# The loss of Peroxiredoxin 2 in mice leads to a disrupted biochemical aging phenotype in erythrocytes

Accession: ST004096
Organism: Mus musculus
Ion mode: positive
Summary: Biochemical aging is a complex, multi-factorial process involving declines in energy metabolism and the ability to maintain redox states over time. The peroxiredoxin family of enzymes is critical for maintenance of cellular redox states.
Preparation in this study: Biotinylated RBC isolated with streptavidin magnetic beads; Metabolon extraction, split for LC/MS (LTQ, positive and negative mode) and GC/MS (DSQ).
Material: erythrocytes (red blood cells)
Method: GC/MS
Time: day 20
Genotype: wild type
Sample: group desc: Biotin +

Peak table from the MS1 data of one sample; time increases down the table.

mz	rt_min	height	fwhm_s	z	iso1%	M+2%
131.1	6.01	1.1e5	3	-	-	-
56.1	6.01	9.6e4	3	-	-	-
96.1	6.01	7.0e4	2	-	-	-
192.1	6.03	2.0e5	1	-	-	-
163.1	6.03	8.5e4	1	-	-	-
191.2	6.04	1.4e5	3	-	-	-
83.9	6.04	8.5e4	3	-	-	-
193.3	6.05	6.4e4	2	-	-	-
193.1	6.05	7.6e4	4	-	-	-
237.1	6.05	6.4e4	2	-	-	-
72.0	6.05	1.0e5	1	-	-	-
86.2	6.05	7.9e4	2	-	-	-
120.2	6.05	6.7e4	4	-	-	-
148.3	6.06	7.5e4	2	-	-	-
241.1	6.07	6.0e4	1	-	-	-
119.8	6.08	6.4e4	2	-	-	-
133.3	6.09	6.4e4	1	-	-	-
191.2	6.10	1.4e5	1	-	-	-
66.9	6.10	6.1e4	1	-	-	-
146.3	6.10	1.0e5	5	-	-	-
66.0	6.12	7.1e4	2	-	-	-
216.3	6.12	7.6e4	2	-	-	-
58.2	6.13	9.5e4	2	-	-	-
70.0	6.13	1.1e5	1	-	-	-
99.2	6.13	8.7e4	2	-	-	-
71.3	6.13	8.2e4	2	-	-	-
56.1	6.14	8.4e4	3	-	-	-
115.1	6.14	1.3e5	1	-	-	-
70.4	6.14	8.2e4	1	-	-	-
72.2	6.15	2.5e5	3	-	-	-
128.1	6.15	1.4e5	1	-	-	-
169.2	6.15	9.6e4	1	-	-	-
188.2	6.15	6.4e4	2	-	-	-
96.0	6.15	6.4e4	1	-	-	-
114.2	6.15	1.1e5	2	-	-	-
196.1	6.15	9.1e4	1	-	-	-
117.1	6.15	6.9e4	2	-	-	-
55.1	6.15	6.3e4	2	-	-	-
127.8	6.16	6.5e4	1	-	-	-
100.1	6.19	1.5e5	3	-	-	-
